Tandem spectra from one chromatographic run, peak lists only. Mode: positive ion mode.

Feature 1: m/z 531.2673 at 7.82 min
{"peakList": {"216.976": 150,"217.999": 23,"258.969": 1000,"259.963": 135,"272.910": 355,"273.983": 66,"314.898": 51,"442.975": 30,"444.977": 157,"445.906": 28,"457.021": 40,"463.056": 24,"467.042": 73,"468.015": 28,"468.974": 28,"484.965": 75,"485.996": 29,"487.012": 74,"495.016": 41,"500.982": 31,"512.977": 211,"513.900": 41}}

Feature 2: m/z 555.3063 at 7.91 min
{"peakList": {"436.987": 167,"437.999": 38,"441.028": 90,"441.971": 12,"450.987": 98,"452.008": 49,"454.986": 20,"468.011": 45,"469.001": 159,"470.070": 40,"480.971": 16,"483.043": 165,"484.076": 53,"499.011": 15,"510.995": 134,"511.988": 90,"512.907": 64,"526.987": 1000,"527.976": 438,"528.898": 36,"539.947": 33,"540.924": 17}}

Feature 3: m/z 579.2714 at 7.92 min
{"peakList": {"191.040": 175,"219.047": 394,"247.061": 177,"259.003": 474,"272.940": 179,"314.952": 179,"355.056": 280,"480.964": 371,"496.980": 584,"498.020": 359,"498.976": 436,"501.019": 517,"514.948": 306,"532.994": 498,"533.988": 348,"535.127": 333,"541.910": 173,"542.924": 585,"544.021": 171,"560.143": 1000,"560.977": 972,"562.025": 529}}

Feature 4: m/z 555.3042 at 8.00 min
{"peakList": {"436.992": 123,"438.035": 52,"440.998": 49,"441.972": 20,"450.963": 120,"452.037": 49,"454.990": 14,"467.968": 22,"469.006": 135,"469.962": 35,"482.999": 132,"484.036": 66,"485.020": 15,"510.997": 118,"511.959": 80,"512.958": 87,"513.985": 26,"526.978": 1000,"527.944": 291,"528.984": 33,"539.972": 38,"540.907": 14}}

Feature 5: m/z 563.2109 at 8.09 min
{"peakList": {"481.007": 42,"481.948": 11,"499.001": 109,"500.034": 18,"526.959": 57,"528.007": 30,"544.988": 1000,"546.028": 330,"546.994": 80}}

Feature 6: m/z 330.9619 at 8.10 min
{"peakList": {"147.041": 127,"187.073": 105,"189.145": 117,"191.099": 104,"203.115": 80,"220.976": 88,"246.983": 92,"251.067": 95,"253.128": 52,"255.075": 55,"257.032": 48,"269.064": 70,"273.029": 90,"277.163": 52,"283.159": 57,"293.139": 227,"295.158": 384,"296.135": 62,"311.100": 553,"312.156": 146,"313.142": 1000,"314.160": 172}}

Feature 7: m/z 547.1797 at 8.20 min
{"peakList": {"220.931": 145,"273.007": 428,"274.962": 429,"324.983": 532,"329.076": 115,"454.954": 143,"457.027": 286,"460.992": 819,"462.031": 250,"467.100": 113,"472.961": 156,"479.007": 170,"482.963": 909,"483.985": 384,"484.989": 189,"485.958": 194,"501.007": 1000,"501.973": 451,"510.964": 492,"511.981": 143,"528.974": 881,"530.014": 324}}

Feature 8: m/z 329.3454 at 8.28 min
{"peakList": {"109.097": 75,"141.004": 47,"145.083": 76,"147.036": 88,"185.017": 49,"187.137": 182,"189.071": 116,"201.063": 70,"203.138": 57,"209.092": 90,"211.015": 52,"221.003": 54,"247.041": 116,"251.062": 89,"255.048": 96,"265.096": 49,"269.099": 103,"273.042": 215,"293.095": 417,"294.055": 74,"311.129": 1000,"312.143": 131}}

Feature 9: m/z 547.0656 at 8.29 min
{"peakList": {"215.026": 174,"242.971": 815,"244.045": 224,"258.933": 150,"270.993": 594,"272.032": 207,"272.996": 875,"274.920": 262,"311.066": 215,"457.030": 142,"461.031": 293,"466.994": 216,"473.022": 195,"482.959": 782,"483.967": 244,"484.936": 179,"500.983": 595,"501.976": 287,"510.985": 1000,"511.959": 289,"528.995": 987,"530.029": 280}}

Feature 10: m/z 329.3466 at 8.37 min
{"peakList": {"133.080": 48,"145.074": 62,"147.096": 97,"185.102": 53,"187.112": 186,"189.113": 69,"201.086": 100,"227.054": 47,"229.073": 47,"237.077": 52,"247.067": 120,"251.070": 137,"253.076": 49,"255.077": 74,"269.165": 49,"273.068": 179,"275.078": 55,"283.161": 48,"293.101": 451,"294.149": 85,"311.134": 1000,"312.104": 201}}

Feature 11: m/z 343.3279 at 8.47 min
{"peakList": {"123.029": 106,"145.030": 188,"147.101": 184,"187.051": 356,"189.121": 180,"199.076": 113,"201.083": 107,"235.128": 219,"251.085": 186,"255.087": 186,"261.096": 183,"265.124": 123,"269.052": 110,"275.192": 119,"283.124": 355,"287.106": 252,"293.095": 997,"294.099": 227,"311.121": 1000,"312.181": 211,"325.153": 765,"326.150": 203}}

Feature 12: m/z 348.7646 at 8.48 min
{"peakList": {"123.033": 27,"161.043": 15,"185.056": 60,"189.103": 21,"199.032": 14,"201.049": 18,"203.029": 41,"214.993": 15,"221.052": 188,"231.108": 15,"233.075": 16,"251.095": 51,"265.032": 16,"293.141": 28,"295.220": 50,"311.191": 35,"312.103": 14,"313.166": 45,"329.131": 1000,"330.124": 232,"331.186": 99,"332.129": 13}}

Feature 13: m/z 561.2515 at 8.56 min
{"peakList": {"244.999": 94,"272.978": 118,"274.937": 76,"452.958": 66,"471.024": 84,"480.989": 380,"481.995": 63,"487.028": 99,"496.978": 632,"498.004": 137,"498.983": 491,"500.010": 208,"514.978": 243,"516.000": 93,"516.994": 72,"524.965": 379,"525.971": 105,"527.024": 74,"542.025": 96,"542.953": 1000,"543.990": 330,"544.967": 168}}

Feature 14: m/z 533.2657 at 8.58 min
{"peakList": {"218.938": 13,"453.012": 68,"454.056": 14,"455.927": 10,"457.048": 11,"468.996": 95,"470.050": 31,"470.994": 42,"489.008": 56,"496.966": 106,"497.974": 20,"514.979": 1000,"515.982": 353,"517.023": 67}}

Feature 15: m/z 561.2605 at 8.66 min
{"peakList": {"256.984": 84,"272.974": 107,"274.996": 589,"286.971": 694,"288.000": 131,"471.035": 72,"475.016": 75,"481.003": 352,"482.053": 109,"482.996": 72,"496.978": 490,"497.991": 172,"499.011": 430,"500.019": 148,"501.007": 94,"515.024": 203,"516.031": 93,"524.959": 317,"541.947": 289,"542.945": 1000,"543.956": 365,"544.980": 453}}

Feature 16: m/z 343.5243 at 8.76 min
{"peakList": {"133.043": 132,"145.072": 126,"147.087": 191,"187.146": 294,"201.029": 118,"213.025": 128,"235.099": 161,"237.083": 148,"251.041": 132,"261.067": 165,"265.159": 190,"269.117": 176,"283.122": 389,"287.054": 310,"288.056": 118,"293.118": 762,"294.119": 216,"307.161": 116,"311.121": 921,"312.163": 137,"325.183": 1000,"326.168": 257}}

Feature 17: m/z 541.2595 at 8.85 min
{"peakList": {"442.985": 18,"462.896": 12,"469.991": 29,"471.022": 44,"472.002": 13,"485.012": 276,"486.031": 55,"487.010": 31,"490.927": 32,"494.972": 29,"498.011": 98,"498.957": 1000,"499.948": 318,"500.995": 53,"512.968": 925,"513.973": 333,"514.938": 74,"522.981": 21,"525.894": 130,"526.890": 40,"527.897": 13}}

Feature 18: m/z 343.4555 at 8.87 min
{"peakList": {"145.035": 185,"147.023": 107,"185.073": 135,"187.098": 476,"189.085": 318,"201.087": 233,"235.076": 170,"251.033": 109,"265.114": 189,"269.139": 214,"275.076": 137,"283.077": 244,"287.138": 292,"293.103": 830,"294.167": 133,"295.066": 97,"311.136": 1000,"312.153": 153,"324.016": 129,"325.166": 917,"326.109": 179,"327.098": 178}}

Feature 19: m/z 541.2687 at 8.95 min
{"peakList": {"462.935": 12,"468.961": 21,"470.019": 17,"470.962": 34,"484.992": 259,"486.001": 96,"491.022": 24,"495.005": 19,"495.980": 12,"498.074": 68,"498.970": 1000,"499.979": 302,"500.966": 57,"512.986": 820,"513.974": 328,"514.964": 72,"522.995": 48,"523.934": 18,"524.995": 29,"525.886": 126,"526.913": 34,"527.889": 13}}

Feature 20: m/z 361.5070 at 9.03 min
{"peakList": {"147.112": 22,"187.113": 57,"189.099": 37,"191.090": 18,"201.136": 18,"235.085": 33,"240.983": 18,"251.043": 29,"265.090": 26,"269.051": 30,"283.150": 68,"287.085": 28,"293.117": 145,"301.102": 42,"311.089": 186,"312.158": 41,"315.136": 22,"325.147": 140,"326.166": 44,"329.164": 83,"343.124": 1000,"344.163": 234}}

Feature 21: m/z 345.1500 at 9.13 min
{"peakList": {"109.128": 48,"187.077": 96,"189.103": 130,"191.091": 200,"201.106": 69,"203.100": 44,"205.040": 68,"235.074": 76,"237.108": 103,"239.087": 59,"251.183": 62,"253.112": 77,"267.162": 88,"277.136": 149,"285.187": 57,"295.142": 731,"296.125": 105,"313.149": 430,"314.136": 64,"325.154": 69,"327.161": 1000,"328.131": 174}}

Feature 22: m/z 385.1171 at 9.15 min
{"peakList": {"176.992": 114,"178.004": 19,"191.012": 12,"229.104": 72,"243.061": 34,"259.015": 17,"297.122": 13,"313.165": 20,"319.132": 13,"321.191": 22,"324.116": 12,"329.157": 45,"330.200": 14,"339.185": 53,"340.226": 15,"349.291": 21,"355.223": 15,"357.065": 12,"365.209": 57,"366.210": 34,"367.176": 1000,"368.165": 246}}

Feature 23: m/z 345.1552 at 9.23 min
{"peakList": {"145.076": 179,"187.104": 206,"189.127": 175,"201.090": 198,"203.083": 128,"235.066": 165,"237.057": 128,"267.108": 117,"269.145": 133,"277.163": 131,"283.202": 195,"287.098": 241,"293.098": 321,"295.124": 505,"309.116": 248,"311.125": 736,"312.162": 160,"313.138": 339,"325.156": 781,"326.151": 170,"327.163": 1000,"328.111": 229}}

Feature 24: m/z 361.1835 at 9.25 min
{"peakList": {"159.093": 62,"187.103": 118,"189.142": 146,"191.116": 83,"201.138": 90,"237.115": 57,"251.096": 85,"265.148": 67,"275.179": 49,"283.152": 249,"293.152": 346,"294.171": 89,"295.177": 51,"297.101": 97,"301.152": 131,"311.135": 1000,"312.145": 201,"325.133": 691,"326.122": 164,"329.134": 304,"343.137": 661,"344.145": 135}}

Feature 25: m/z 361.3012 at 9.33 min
{"peakList": {"187.036": 104,"189.096": 113,"201.100": 109,"251.085": 79,"265.157": 103,"269.053": 71,"283.161": 218,"284.120": 73,"293.089": 322,"294.074": 73,"297.155": 143,"301.156": 108,"303.111": 102,"311.106": 1000,"312.113": 239,"325.164": 585,"326.131": 115,"329.131": 308,"330.159": 83,"341.167": 86,"343.124": 896,"344.152": 137}}

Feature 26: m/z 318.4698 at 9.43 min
{"peakList": {"123.089": 30,"138.928": 11,"179.025": 14,"187.178": 11,"239.146": 12,"247.178": 11,"252.194": 15,"253.189": 28,"261.051": 11,"264.299": 46,"265.143": 81,"270.222": 60,"271.121": 31,"272.128": 15,"273.196": 37,"282.226": 641,"283.324": 70,"289.127": 11,"298.995": 19,"299.198": 20,"300.180": 1000,"301.209": 120}}

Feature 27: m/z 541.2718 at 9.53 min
{"peakList": {"443.005": 16,"456.984": 12,"470.004": 34,"470.982": 40,"472.036": 15,"484.997": 297,"485.981": 58,"490.866": 14,"497.983": 90,"498.981": 1000,"499.934": 231,"500.969": 63,"508.945": 10,"512.941": 818,"513.966": 269,"514.957": 50,"522.953": 43,"523.927": 11,"525.964": 99,"526.990": 20}}

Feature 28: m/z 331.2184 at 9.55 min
{"peakList": {"145.124": 61,"161.038": 68,"186.109": 69,"187.105": 151,"189.087": 127,"190.131": 63,"191.102": 87,"203.127": 91,"213.021": 82,"221.052": 80,"253.133": 131,"267.087": 117,"273.105": 96,"275.108": 106,"277.049": 66,"293.108": 83,"295.103": 539,"296.131": 148,"311.097": 457,"312.129": 145,"313.185": 1000,"314.122": 99}}

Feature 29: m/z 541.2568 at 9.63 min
{"peakList": {"469.964": 27,"470.992": 36,"484.995": 266,"486.008": 87,"487.056": 20,"490.899": 18,"491.946": 14,"496.948": 12,"497.962": 81,"498.987": 1000,"499.987": 320,"500.937": 56,"511.224": 22,"512.962": 928,"513.929": 239,"514.987": 50,"522.972": 128,"523.999": 62,"524.892": 44,"525.911": 138,"526.921": 40,"527.855": 11}}

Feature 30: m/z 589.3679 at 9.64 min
{"peakList": {"242.986": 26,"271.050": 20,"286.997": 20,"298.957": 28,"300.055": 22,"311.039": 15,"485.068": 14,"495.105": 13,"511.031": 21,"539.000": 27,"540.046": 25,"543.060": 33,"543.974": 18,"544.950": 27,"557.002": 137,"558.008": 63,"561.057": 41,"562.038": 17,"571.015": 1000,"572.020": 346,"573.028": 90,"573.954": 13}}

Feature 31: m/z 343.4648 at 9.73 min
{"peakList": {"145.104": 120,"147.053": 112,"155.027": 111,"187.117": 172,"189.131": 143,"201.145": 168,"211.080": 114,"235.118": 160,"237.036": 115,"251.101": 138,"255.106": 123,"261.087": 184,"265.095": 151,"269.130": 120,"283.122": 323,"287.105": 225,"293.132": 728,"294.120": 112,"311.121": 685,"312.156": 132,"325.127": 1000,"326.142": 209}}

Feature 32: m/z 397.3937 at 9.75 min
{"peakList": {"152.053": 18,"176.989": 33,"187.177": 22,"187.998": 55,"197.978": 49,"201.112": 34,"213.081": 27,"225.155": 25,"227.101": 23,"229.107": 54,"237.043": 29,"243.086": 1000,"244.099": 193,"294.042": 27,"330.074": 111,"335.988": 40,"354.112": 132,"355.137": 18,"367.178": 35,"370.181": 113,"380.136": 327,"381.142": 30}}

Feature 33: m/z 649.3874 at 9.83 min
{"peakList": {"189.069": 56,"286.996": 705,"287.957": 109,"313.114": 97,"331.155": 198,"409.008": 129,"409.907": 34,"411.020": 67,"412.981": 55,"426.984": 43,"557.143": 27,"571.141": 29,"581.122": 100,"582.151": 44,"599.128": 660,"600.128": 241,"613.181": 30,"616.704": 37,"617.129": 1000,"618.106": 355,"629.972": 34,"631.122": 52}}

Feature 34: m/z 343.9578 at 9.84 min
{"peakList": {"147.088": 40,"149.080": 45,"161.068": 45,"187.131": 92,"189.136": 145,"191.170": 142,"199.107": 40,"201.111": 78,"203.125": 57,"213.044": 40,"235.093": 55,"237.103": 90,"239.093": 45,"253.122": 96,"267.159": 102,"277.159": 208,"285.152": 101,"289.153": 39,"295.137": 819,"309.181": 82,"313.123": 675,"327.166": 1000}}

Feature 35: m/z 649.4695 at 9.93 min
{"peakList": {"286.969": 577,"313.189": 65,"331.189": 213,"409.008": 164,"410.088": 60,"413.040": 73,"546.948": 58,"581.069": 144,"582.131": 76,"590.207": 65,"598.100": 59,"599.138": 432,"600.197": 238,"612.154": 116,"613.100": 262,"614.080": 113,"615.188": 111,"617.136": 850,"618.173": 272,"630.132": 341,"631.154": 1000,"632.125": 394}}

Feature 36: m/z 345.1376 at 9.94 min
{"peakList": {"147.041": 117,"187.083": 184,"189.035": 206,"191.120": 140,"199.158": 115,"201.088": 161,"235.068": 237,"251.076": 125,"253.081": 140,"277.089": 120,"283.164": 180,"287.092": 152,"293.135": 328,"295.110": 845,"296.152": 219,"299.113": 108,"311.121": 359,"313.108": 454,"325.123": 453,"326.167": 112,"327.157": 1000,"328.211": 191}}

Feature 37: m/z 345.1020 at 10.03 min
{"peakList": {"145.091": 256,"147.092": 217,"155.038": 483,"159.045": 224,"173.048": 202,"187.112": 448,"189.085": 240,"201.133": 283,"203.110": 1000,"211.111": 199,"225.070": 237,"241.160": 261,"243.113": 499,"251.094": 183,"267.120": 566,"285.183": 466,"293.141": 225,"295.094": 599,"311.115": 615,"313.154": 571,"325.145": 622,"327.162": 845}}

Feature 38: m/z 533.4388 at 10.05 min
{"peakList": {"258.116": 80,"308.928": 83,"360.195": 105,"365.030": 91,"371.678": 116,"420.209": 91,"435.100": 111,"449.179": 219,"472.961": 93,"475.116": 112,"488.866": 86,"492.787": 80,"496.333": 99,"497.011": 114,"498.991": 109,"500.126": 108,"502.084": 133,"505.084": 98,"514.162": 1000,"514.967": 369,"515.885": 111,"517.148": 362}}

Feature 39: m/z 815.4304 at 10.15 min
{"peakList": {"479.072": 21,"506.035": 229,"507.088": 121,"508.105": 30,"509.079": 26,"522.082": 32,"523.088": 22,"524.077": 420,"525.058": 131,"525.995": 19,"752.107": 10,"778.130": 40,"779.105": 143,"780.095": 94,"781.142": 10,"795.192": 77,"796.178": 293,"797.117": 1000,"798.058": 624,"799.109": 119}}

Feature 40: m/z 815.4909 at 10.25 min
{"peakList": {"506.076": 99,"507.066": 63,"508.026": 16,"509.064": 16,"522.013": 16,"523.026": 23,"524.048": 318,"525.055": 93,"763.983": 15,"765.048": 16,"766.991": 38,"767.996": 20,"769.063": 16,"779.039": 76,"780.017": 60,"781.004": 25,"784.979": 48,"795.111": 52,"796.113": 82,"797.026": 1000,"798.010": 556,"799.047": 110}}

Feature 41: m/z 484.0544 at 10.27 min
{"peakList": {"153.947": 396,"196.008": 186,"198.046": 695,"210.030": 457,"256.979": 219,"275.017": 194,"276.119": 154,"285.942": 245,"287.001": 595,"327.142": 245,"361.175": 120,"421.223": 152,"435.232": 130,"436.104": 141,"450.189": 140,"451.042": 148,"453.143": 339,"464.214": 166,"465.203": 305,"466.068": 374,"467.217": 1000,"468.263": 161}}

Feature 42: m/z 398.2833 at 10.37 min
{"peakList": {"173.101": 110,"179.989": 74,"187.993": 242,"198.008": 219,"201.128": 91,"225.056": 78,"227.090": 95,"229.126": 222,"255.076": 76,"294.098": 75,"304.124": 65,"330.113": 772,"331.089": 110,"336.150": 231,"337.143": 87,"354.128": 365,"355.090": 99,"362.129": 81,"370.166": 457,"371.174": 96,"380.142": 1000,"381.168": 246}}

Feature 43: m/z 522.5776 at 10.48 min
{"peakList": {"183.978": 1000,"185.001": 61,"232.902": 56,"296.959": 21,"347.149": 29,"415.104": 30,"421.241": 29,"434.116": 21,"446.051": 41,"447.081": 21,"475.240": 24,"477.022": 28,"478.013": 23,"478.303": 23,"479.207": 22,"480.022": 22,"489.200": 27,"494.960": 42,"502.990": 22,"504.275": 680,"505.299": 221,"506.440": 30}}

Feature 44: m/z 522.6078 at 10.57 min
{"peakList": {"184.051": 419,"185.011": 37,"258.073": 20,"297.835": 23,"301.032": 19,"315.793": 20,"317.219": 27,"363.770": 27,"364.064": 39,"365.129": 20,"409.138": 21,"428.136": 27,"428.921": 22,"465.011": 44,"491.089": 24,"502.177": 30,"503.053": 26,"504.314": 1000,"505.271": 411,"506.321": 64,"519.358": 19,"520.159": 19}}

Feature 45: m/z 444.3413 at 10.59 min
{"peakList": {"188.114": 14,"202.840": 78,"220.887": 143,"221.803": 14,"314.842": 11,"315.191": 22,"333.016": 274,"333.974": 11,"363.260": 250,"364.220": 40,"365.154": 11,"383.954": 12,"398.969": 17,"407.298": 19,"409.196": 11,"411.263": 11,"424.272": 12,"425.236": 111,"426.014": 1000,"427.012": 285,"428.006": 57,"428.190": 19}}

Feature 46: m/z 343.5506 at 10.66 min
{"peakList": {"145.059": 187,"147.099": 188,"155.020": 255,"187.098": 434,"189.146": 253,"201.037": 167,"235.071": 935,"236.067": 139,"237.046": 183,"251.076": 146,"255.071": 255,"261.074": 469,"265.080": 134,"269.066": 268,"283.152": 241,"287.093": 527,"293.118": 1000,"294.132": 253,"311.099": 981,"312.128": 141,"325.177": 878,"326.169": 315}}

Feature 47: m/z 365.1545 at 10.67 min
{"peakList": {"104.933": 22,"176.984": 1000,"177.994": 75,"195.161": 26,"203.106": 35,"206.928": 25,"277.132": 34,"278.163": 22,"289.014": 32,"309.129": 26,"313.003": 47,"318.926": 32,"319.194": 75,"320.150": 32,"328.171": 21,"329.110": 43,"331.260": 31,"345.158": 318,"346.179": 52,"347.176": 110,"348.066": 41,"351.772": 21}}

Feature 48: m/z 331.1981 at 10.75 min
{"peakList": {"109.102": 32,"159.077": 42,"161.117": 44,"185.107": 48,"187.146": 60,"189.133": 133,"191.130": 97,"201.092": 40,"203.076": 48,"221.085": 71,"223.073": 39,"225.095": 45,"235.132": 49,"239.121": 38,"253.115": 47,"257.065": 40,"267.167": 43,"277.148": 72,"295.152": 556,"296.130": 152,"313.133": 1000,"314.129": 194}}

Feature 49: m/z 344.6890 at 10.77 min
{"peakList": {"159.097": 65,"187.119": 89,"189.162": 184,"191.135": 259,"201.111": 90,"203.113": 103,"205.060": 139,"235.098": 178,"237.109": 195,"239.071": 104,"253.112": 151,"257.136": 67,"267.144": 148,"277.111": 165,"285.132": 139,"295.142": 1000,"296.174": 141,"311.105": 69,"313.131": 493,"314.157": 119,"327.147": 989,"328.180": 166}}

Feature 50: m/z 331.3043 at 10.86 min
{"peakList": {"109.100": 49,"145.065": 60,"147.111": 71,"149.129": 47,"161.048": 39,"185.116": 48,"187.073": 91,"189.097": 186,"191.110": 106,"203.146": 70,"217.114": 59,"221.062": 88,"235.079": 51,"271.098": 46,"275.133": 61,"277.146": 113,"295.116": 593,"296.140": 107,"311.166": 111,"312.187": 57,"313.161": 1000,"314.125": 156}}

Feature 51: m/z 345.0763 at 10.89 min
{"peakList": {"109.098": 60,"187.175": 88,"189.140": 164,"191.125": 277,"199.067": 65,"201.188": 84,"203.110": 101,"205.092": 59,"225.053": 69,"235.073": 110,"237.077": 145,"239.098": 90,"253.114": 171,"267.123": 133,"277.179": 146,"285.160": 86,"295.137": 919,"296.158": 195,"313.162": 465,"314.166": 99,"327.172": 1000,"328.179": 224}}

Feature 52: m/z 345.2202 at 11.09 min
{"peakList": {"145.036": 73,"187.092": 121,"189.126": 193,"191.111": 207,"201.125": 127,"203.146": 99,"205.053": 83,"225.063": 67,"235.087": 102,"237.056": 84,"253.060": 89,"267.149": 183,"271.160": 66,"277.140": 160,"285.147": 95,"295.115": 879,"296.108": 209,"309.188": 76,"313.135": 636,"314.130": 84,"327.122": 1000,"328.147": 163}}

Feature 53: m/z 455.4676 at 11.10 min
{"peakList": {"146.147": 167,"188.933": 753,"241.240": 179,"250.803": 267,"284.084": 212,"287.110": 236,"334.956": 290,"346.960": 274,"348.959": 147,"392.959": 222,"397.147": 217,"397.959": 133,"408.141": 296,"422.147": 133,"423.026": 177,"427.209": 161,"435.949": 347,"436.221": 140,"436.835": 138,"437.180": 664,"439.235": 1000,"440.928": 258}}

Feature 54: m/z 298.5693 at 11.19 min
{"peakList": {"123.116": 495,"152.986": 62,"153.990": 435,"200.116": 525,"241.136": 29,"254.146": 255,"263.208": 217,"268.178": 457,"279.272": 410,"279.744": 286,"279.973": 878,"280.219": 288,"280.897": 1000,"291.053": 420}}

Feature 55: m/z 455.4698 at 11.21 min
{"peakList": {"200.083": 372,"226.956": 312,"283.137": 448,"337.102": 316,"347.983": 506,"352.991": 612,"356.157": 359,"369.207": 513,"381.092": 330,"387.252": 788,"394.928": 323,"397.206": 319,"405.209": 753,"407.139": 752,"409.229": 500,"419.212": 575,"422.993": 311,"424.239": 460,"425.196": 1000,"435.015": 412,"437.207": 979,"438.117": 326}}

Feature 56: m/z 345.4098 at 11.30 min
{"peakList": {"123.071": 62,"149.079": 62,"161.042": 62,"187.141": 77,"189.065": 179,"191.075": 217,"205.137": 61,"235.011": 87,"237.105": 142,"239.012": 61,"253.186": 75,"267.116": 61,"271.114": 159,"277.119": 213,"285.142": 102,"295.133": 781,"296.123": 208,"309.116": 65,"313.164": 543,"314.135": 105,"327.138": 1000,"328.142": 208}}

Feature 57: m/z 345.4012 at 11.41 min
{"peakList": {"167.103": 56,"187.055": 73,"189.107": 191,"191.079": 219,"201.144": 140,"211.042": 61,"235.051": 140,"237.097": 121,"239.081": 75,"253.124": 88,"267.170": 78,"277.129": 252,"285.086": 59,"289.102": 54,"295.115": 940,"296.180": 125,"309.154": 66,"313.163": 565,"314.139": 112,"326.272": 73,"327.127": 1000,"328.146": 118}}

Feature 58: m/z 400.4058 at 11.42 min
{"peakList": {"144.061": 38,"178.026": 28,"182.014": 38,"196.011": 156,"201.109": 157,"217.134": 33,"229.160": 123,"231.157": 35,"239.134": 40,"257.129": 65,"302.125": 40,"328.168": 30,"332.098": 83,"333.235": 28,"338.188": 77,"339.165": 41,"356.110": 399,"357.165": 51,"372.169": 141,"373.181": 57,"382.178": 1000,"383.157": 332}}

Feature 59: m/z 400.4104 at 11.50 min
{"peakList": {"144.056": 28,"161.068": 22,"178.042": 37,"196.006": 118,"200.050": 27,"201.140": 202,"229.105": 64,"231.126": 43,"239.125": 31,"257.161": 40,"276.112": 24,"302.130": 48,"332.120": 85,"333.098": 24,"338.118": 80,"356.148": 326,"357.129": 56,"372.177": 134,"373.112": 34,"382.181": 1000,"383.153": 257,"384.125": 22}}

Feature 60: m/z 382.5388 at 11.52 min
{"peakList": {"229.014": 126,"239.140": 276,"240.127": 167,"241.112": 224,"281.130": 191,"282.046": 97,"288.135": 139,"293.086": 151,"296.164": 161,"302.146": 162,"303.060": 137,"307.053": 130,"312.047": 89,"314.077": 361,"320.164": 182,"321.160": 159,"338.135": 1000,"339.179": 195,"340.089": 861,"341.072": 183,"364.101": 285,"365.153": 123}}

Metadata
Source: Fungi
Mass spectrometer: amaZon X
Preparation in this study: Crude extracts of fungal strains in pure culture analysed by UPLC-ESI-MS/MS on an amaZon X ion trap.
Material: crude extract of pure fungal culture
Method: UPLC-ESI-MS/MS, amaZon X
Setting: root endosphere isolate
Study: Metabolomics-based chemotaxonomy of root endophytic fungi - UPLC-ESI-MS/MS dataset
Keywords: Endophytes, Fungi
MassIVE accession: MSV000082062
